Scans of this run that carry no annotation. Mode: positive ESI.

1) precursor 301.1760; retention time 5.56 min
strong (>30%): 301.1783 258.2548
medium (5-30%): 284.2367 168.0390 139.1110 242.2793 253.2413

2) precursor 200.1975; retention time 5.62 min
strong (>30%): 200.2009
medium (5-30%): 141.0924 173.0871 137.0928 178.9694 182.9659

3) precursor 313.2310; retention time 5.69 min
strong (>30%): 313.2311
medium (5-30%): 311.2258 266.2573 231.2137 311.1393 252.8903 282.2969 304.0638

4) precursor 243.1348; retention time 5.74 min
strong (>30%): 243.1370
medium (5-30%): 221.0380 203.0311 227.2027
weak (<5%): 177.9781

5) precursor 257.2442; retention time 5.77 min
strong (>30%): 257.2431
medium (5-30%): 177.9445 175.0354 238.2210 237.2288 135.1123 248.1260 103.0721 255.2268 210.1926 183.1572

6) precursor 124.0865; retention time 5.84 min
strong (>30%): 124.0866 124.0350
medium (5-30%): 123.9585

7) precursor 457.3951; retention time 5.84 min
strong (>30%): 158.0806 115.0352 270.9232 379.2260 332.1682 116.0732 379.3653 438.0077 420.1642 201.1191 396.3142 399.8336 400.8036
medium (5-30%): 398.3062

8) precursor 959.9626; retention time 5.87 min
strong (>30%): 959.9664 957.9970
medium (5-30%): 278.8939 694.8307 194.1363 455.9771 468.9201 570.9088 816.0557 431.7395 825.9880 419.2193 852.6326 459.0720 932.9202 321.9253 865.6697 900.0192

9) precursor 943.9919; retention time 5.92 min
strong (>30%): 943.9958
medium (5-30%): 563.0267 288.1220 242.8561 350.9282 922.0118 686.7249 940.9879 549.1286 551.2380 560.2767 644.0378 267.0999 656.0435 816.8240
weak (<5%): 322.2141 331.0909 897.9996

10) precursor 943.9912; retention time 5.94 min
strong (>30%): 943.9850
medium (5-30%): 100.9042 140.0738 415.2038 356.8786 789.9993 472.0121 716.2930 940.3919
weak (<5%): 923.0590 806.9786 763.3765

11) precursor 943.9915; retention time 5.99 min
strong (>30%): 943.9894
medium (5-30%): 355.0020 597.4328 759.1309 305.8126 467.0796 567.0179 670.8176 822.1145 467.1822 687.4096 377.9810 925.1349 370.9395 941.8146 313.2057 424.2740 243.9150

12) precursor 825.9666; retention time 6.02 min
strong (>30%): 825.9677
medium (5-30%): 362.9374 266.9789 601.9425 254.9259 319.9347 581.9302 246.9209 789.0789 229.9239 440.1880 555.9460 227.9239 307.1292 411.2120 747.0477 282.9787 320.9714

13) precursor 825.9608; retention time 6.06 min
strong (>30%): 825.9702
medium (5-30%): 245.8895 243.8942 581.9545 197.1261 248.9175 181.0598 523.9469 330.9534 268.8818 583.9349 823.0165 284.8896 244.8869 341.1606 581.9164 765.0046 304.2303

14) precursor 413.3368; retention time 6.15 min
strong (>30%): 413.3369 189.1221 189.1340
medium (5-30%): 341.3234 395.3322 85.0877 357.1198 113.0697 378.1509 172.0951 354.2262 397.3047 371.3310 220.9361 279.1156 159.0727 313.2124 370.8789

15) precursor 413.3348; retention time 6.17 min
strong (>30%): 413.3396 189.1262
medium (5-30%): 171.1116 308.2944 371.3258 309.3014 397.2659 396.3185 372.1359 397.3228 191.1881 395.3187 329.1701 172.0942 158.9651 370.2060 389.0160 190.1254

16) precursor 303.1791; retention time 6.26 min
strong (>30%): 303.1771
medium (5-30%): 141.0902 171.0154 129.0539 243.1002 172.0019 301.1630 152.9999 237.1014 221.1023 301.1283 105.0683 260.9514
weak (<5%): 261.2801

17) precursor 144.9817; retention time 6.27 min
strong (>30%): 121.9658 144.9806

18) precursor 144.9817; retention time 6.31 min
strong (>30%): 121.9673 144.9792
medium (5-30%): 103.9590 97.9939 118.9403

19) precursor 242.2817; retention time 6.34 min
strong (>30%): 242.2836
medium (5-30%): 195.1356

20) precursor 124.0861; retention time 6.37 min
strong (>30%): 124.0873
medium (5-30%): 123.9646 123.0972 124.0367

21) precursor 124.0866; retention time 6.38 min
strong (>30%): 124.0861
medium (5-30%): 124.0460 123.0808
weak (<5%): 124.1835

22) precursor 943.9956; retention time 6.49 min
strong (>30%): 943.9966
medium (5-30%): 223.1096 904.9644 905.1656 235.9877 520.0381 873.9992 579.5377 199.0741 588.4962 357.9081 461.9513 551.0886 898.2773 418.7504 359.0029 640.8726
weak (<5%): 297.7009

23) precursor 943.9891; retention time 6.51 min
strong (>30%): 943.9922
medium (5-30%): 290.2055 194.9335 436.1908 888.5900 478.7733 621.9797 488.8077
weak (<5%): 605.9706 554.6597

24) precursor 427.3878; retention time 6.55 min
strong (>30%): 427.3889 411.3202 159.0809 120.0665
medium (5-30%): 111.1204 102.0586 157.0808 221.0246 409.2567 204.9784 411.3662 398.7831 371.2575 365.2103 317.2809 310.2719 385.1782 400.7506

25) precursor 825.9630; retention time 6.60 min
strong (>30%): 825.9673
medium (5-30%): 469.9168 358.2191 693.9129 677.9460 581.9382 821.7996 363.9515 381.0337 335.9275 196.9629 260.9328 393.0452 659.5724 266.8885 344.9003 696.9620 263.9027

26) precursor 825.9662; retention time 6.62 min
strong (>30%): 825.9695
medium (5-30%): 263.9013 433.9400 581.9298 244.0213 693.9631 269.1165 459.9628 525.1799 228.9079 299.2070 261.9187 582.9394 676.1841 315.9002 375.7893 583.9152 690.7833

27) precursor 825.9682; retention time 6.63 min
strong (>30%): 825.9636
medium (5-30%): 581.9341 693.9380 130.1001 263.8996 494.9396 366.9328 823.0236 355.0071 246.8783 470.9075 355.9156 732.1764 357.8965 612.9676 335.9029 469.8938 587.2689

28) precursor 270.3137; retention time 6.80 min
strong (>30%): 270.3130
weak (<5%): 180.0130

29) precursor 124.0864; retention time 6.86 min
strong (>30%): 124.0866
weak (<5%): 114.9595

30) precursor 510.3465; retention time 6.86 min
strong (>30%): 311.2929 510.3473 312.2970
medium (5-30%): 269.1502 313.2998 332.8338 273.0868 293.2432 314.7806
weak (<5%): 361.8491 444.7857

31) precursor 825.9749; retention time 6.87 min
strong (>30%): 581.9374 213.0944 702.6649 307.8219 582.9877 321.9337 355.0625 355.9050 265.8986 626.1886
medium (5-30%): 165.9873 695.9521 823.0134 596.3321 654.4830 335.8698 248.9157 655.9562

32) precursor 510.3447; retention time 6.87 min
strong (>30%): 311.2886 510.3466 312.2976
medium (5-30%): 331.8492 239.0950 299.2422 209.1251 137.0558 276.9042 507.5202 244.0708 430.3769 313.3022 341.2697 500.2000

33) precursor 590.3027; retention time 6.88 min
strong (>30%): 311.2957 510.3367
medium (5-30%): 312.2950 531.2511 590.3032 511.3497 476.3767 587.3861 505.1671 587.2723 405.1870 534.2400 532.2686 510.2906 550.0737 510.2471 381.8623 512.3351

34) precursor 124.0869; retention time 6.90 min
strong (>30%): 124.0849
medium (5-30%): 123.0932

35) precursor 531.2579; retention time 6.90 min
strong (>30%): 531.2645
medium (5-30%): 487.2906 375.1731 431.2329 418.8119 491.0531
weak (<5%): 376.1838 340.2170 489.2943 394.8931 356.1881

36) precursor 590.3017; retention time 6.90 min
strong (>30%): 311.2961 510.3528 312.2911 531.2563 590.2974
medium (5-30%): 223.0882 511.3495 99.0820 532.2639 186.9255 242.1825 561.1129 512.3473 313.2982 312.9406 432.4089 531.1984 433.2344

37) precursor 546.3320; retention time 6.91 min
strong (>30%): 487.2939 319.1066 375.1708 431.2287 263.0475 488.2930
medium (5-30%): 509.2711 489.3075 376.1700 432.2397 264.0465 487.7317 476.2753 320.1183 119.0911 433.2636 487.2396 453.2032

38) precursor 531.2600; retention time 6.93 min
strong (>30%): 531.2535 375.1694
medium (5-30%): 431.2293 263.0544 320.1055 253.8973 468.0035 468.1801 240.1552 326.8886 517.2447 415.9729 488.3253 357.1386
weak (<5%): 511.1144 488.2843 432.2411

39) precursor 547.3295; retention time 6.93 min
strong (>30%): 487.2925 375.1732 319.1111 488.2921 509.2900 263.0545 431.2305
medium (5-30%): 487.2412 319.0786 432.2338 343.1742 264.0479 430.2031 248.9178 276.8378 509.2422 204.9897 297.1170

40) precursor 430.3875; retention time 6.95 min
strong (>30%): 311.2920 254.9605
medium (5-30%): 153.1327 312.2795 409.2703 272.3014 314.8521
weak (<5%): 315.8729

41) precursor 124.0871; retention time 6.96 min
strong (>30%): 124.0868
medium (5-30%): 124.0412

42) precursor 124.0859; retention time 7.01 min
strong (>30%): 124.0875
medium (5-30%): 115.9673

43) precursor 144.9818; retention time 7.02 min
strong (>30%): 144.9845 121.9631
medium (5-30%): 128.0713 131.9681

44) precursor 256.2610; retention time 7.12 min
strong (>30%): 121.1038 164.9714 109.1018 111.0788 80.9451

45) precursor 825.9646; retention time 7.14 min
strong (>30%): 825.9630
medium (5-30%): 695.9444 357.9081 693.9384 310.9911 316.9742 304.1299 558.1414 469.9383 386.2208 380.1403 452.9392 247.9294 519.0225 519.2473 694.9658 266.8138 567.1577

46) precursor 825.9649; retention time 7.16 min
strong (>30%): 825.9702 823.5298 245.8903
medium (5-30%): 357.9004 299.9177 380.1710 293.0751 389.9672 821.9504 559.0991 497.2487 331.2050 272.9354 479.9654 581.9265 245.8637 315.8969 469.9023

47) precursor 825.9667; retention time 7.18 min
strong (>30%): 825.9686
medium (5-30%): 250.9132 185.9531 356.3161 245.8946 497.2733 319.9187 335.8764 349.3066 539.9210 437.1808 272.9380 469.9200 796.2484 495.1115 247.8632 541.9127 317.8876

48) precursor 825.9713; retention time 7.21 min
strong (>30%): 497.2784 693.9427 498.2879 339.9052
medium (5-30%): 337.9086 449.9118 299.8952 581.9282 244.8827 271.9282 363.9500 245.8904 166.0322 429.9030 487.9294 313.7664 294.9419 268.8781

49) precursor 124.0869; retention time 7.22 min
strong (>30%): 124.0873 124.0328
weak (<5%): 124.2983

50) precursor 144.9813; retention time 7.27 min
strong (>30%): 144.9797 121.9664
medium (5-30%): 103.9570 131.9665 119.9957 133.9718

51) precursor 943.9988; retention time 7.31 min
strong (>30%): 426.0038 259.8553 537.4936 898.3890 627.9229 583.2319 678.9901 497.6661
medium (5-30%): 941.5269 772.7156

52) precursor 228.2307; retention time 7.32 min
strong (>30%): 228.2272
medium (5-30%): 97.0964 160.9802

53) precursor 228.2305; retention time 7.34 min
strong (>30%): 228.2327
medium (5-30%): 225.9197

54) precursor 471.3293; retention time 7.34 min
strong (>30%): 471.3339
medium (5-30%): 342.1917 469.4307 368.3527 468.4460 311.2810 338.9270 467.9223
weak (<5%): 411.4635 427.7868

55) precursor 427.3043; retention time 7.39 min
strong (>30%): 427.3030
medium (5-30%): 207.1024 425.2783 346.1181

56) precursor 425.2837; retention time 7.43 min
strong (>30%): 425.2877
medium (5-30%): 287.9678 388.3185 169.1190
weak (<5%): 345.1537 267.9694 385.1776 385.3439 283.2169 377.3250 264.9643

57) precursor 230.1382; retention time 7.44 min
strong (>30%): 230.1386
medium (5-30%): 101.0993 200.9783

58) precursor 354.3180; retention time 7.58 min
strong (>30%): 331.3039 332.3063 90.0392
medium (5-30%): 313.2886 230.1316 216.9176 217.1665 99.0631 117.0720 337.1337 334.7663 249.2525 310.0228 310.3078 95.0171 313.2211 333.2991 329.9082

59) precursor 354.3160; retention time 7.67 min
strong (>30%): 331.3032
medium (5-30%): 139.1491 313.2932 117.0711 213.1043 352.3991 296.2914 294.2101 99.0634 113.0772 332.3006 308.2498 349.3232
weak (<5%): 219.1616

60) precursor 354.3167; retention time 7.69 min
strong (>30%): 331.2974 354.3145 332.3116
medium (5-30%): 293.1291 230.1301 169.2051 325.7632 100.0648 295.1418 313.2791 315.1981 333.3085 175.1494 314.2868

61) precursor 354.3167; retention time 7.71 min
strong (>30%): 354.3199 331.3037 332.3095 313.2857
medium (5-30%): 135.0873 295.2863 333.2728 147.0854 304.9602 273.2077
weak (<5%): 331.2720 332.2776

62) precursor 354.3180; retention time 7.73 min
strong (>30%): 354.3134 331.3074 332.3096 230.1371 313.2581
medium (5-30%): 109.0999 153.1215 131.0845 218.9821 114.0821 145.0884 135.0822 147.0802 137.1273
weak (<5%): 332.3589

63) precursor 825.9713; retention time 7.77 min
strong (>30%): 825.9598
medium (5-30%): 337.8986 693.9441 191.0478 553.2947 176.9872 256.9095 341.1880 457.2217 232.9237 711.9827 265.8975 285.2372 405.8974 581.8607 753.4379 581.9075 662.2703

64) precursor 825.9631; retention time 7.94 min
strong (>30%): 825.9639
medium (5-30%): 274.8800 582.9244 349.2541 734.8569 165.9374 243.8840 329.9575 739.4495 226.9571 433.9444 198.9694 523.9117 764.4073 271.2256 581.9314 584.8679 699.0703

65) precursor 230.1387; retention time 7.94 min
strong (>30%): 230.1423
medium (5-30%): 167.0729

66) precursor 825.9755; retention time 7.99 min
strong (>30%): 337.9054 429.8366 597.0139 433.9215 694.3210 285.9047 579.9212 451.8984 746.9932 267.1541 299.2667 574.2312 583.9315 701.9480 275.0868 713.9623 335.8979 399.8701

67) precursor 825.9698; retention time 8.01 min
strong (>30%): 825.9605
medium (5-30%): 254.9410 379.9103 823.3361 311.0408 496.3074 644.6525 553.4042 581.8934 823.4977 823.0091 739.4447 462.9709 693.9467 694.9496 245.8881 247.8868 593.3071

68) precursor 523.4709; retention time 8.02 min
strong (>30%): 523.4721
medium (5-30%): 99.0836 95.0827 185.0122 111.1056 380.3313 123.1118 488.2884 339.1003 147.0109

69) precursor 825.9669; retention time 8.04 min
strong (>30%): 825.9598
medium (5-30%): 580.5347 198.9683 262.9003 279.0920 337.8695 469.9026 245.8907 319.9417 437.1368 579.9237 299.2611 335.8835 631.5404 741.4589 264.8855 399.8935 437.2000

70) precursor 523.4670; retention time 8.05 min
strong (>30%): 523.4692 137.1381
medium (5-30%): 225.2117 111.1198 520.5584 245.2243 151.1493 494.2314 225.0707

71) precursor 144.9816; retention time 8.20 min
strong (>30%): 121.9644 144.9794
medium (5-30%): 103.9544 131.9574 122.9655

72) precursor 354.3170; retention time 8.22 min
strong (>30%): 354.3214 331.3019
medium (5-30%): 99.0602 236.1341 113.0814 131.0871 314.2929 313.2881 129.0513 352.3424 332.2829 295.1228 218.9184 137.0563 281.1023
weak (<5%): 140.1463

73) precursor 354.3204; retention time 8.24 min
strong (>30%): 331.2932 313.2885 310.2990 332.3056
medium (5-30%): 158.9517 183.1583 293.2059 203.1056 97.0948 222.0546 295.2933 333.3039 294.2950 311.2610 232.8379 284.8006 230.1301 329.1614

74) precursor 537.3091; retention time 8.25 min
strong (>30%): 537.3072
medium (5-30%): 483.1649 518.3220 466.1845 279.1602 361.1334 342.7789 395.1782 477.0040 518.5568 340.9498 425.1842
weak (<5%): 284.3098 196.9396 97.0579 239.2379

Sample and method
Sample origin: Staphylococcus aureus
MS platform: maXis
Study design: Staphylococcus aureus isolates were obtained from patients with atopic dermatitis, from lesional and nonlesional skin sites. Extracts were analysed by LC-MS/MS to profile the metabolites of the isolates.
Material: bacterial isolate extract
Clinical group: atopic dermatitis
Extract: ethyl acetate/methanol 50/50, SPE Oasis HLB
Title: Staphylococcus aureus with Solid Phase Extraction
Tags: metabolomics, LC-MS
Accession: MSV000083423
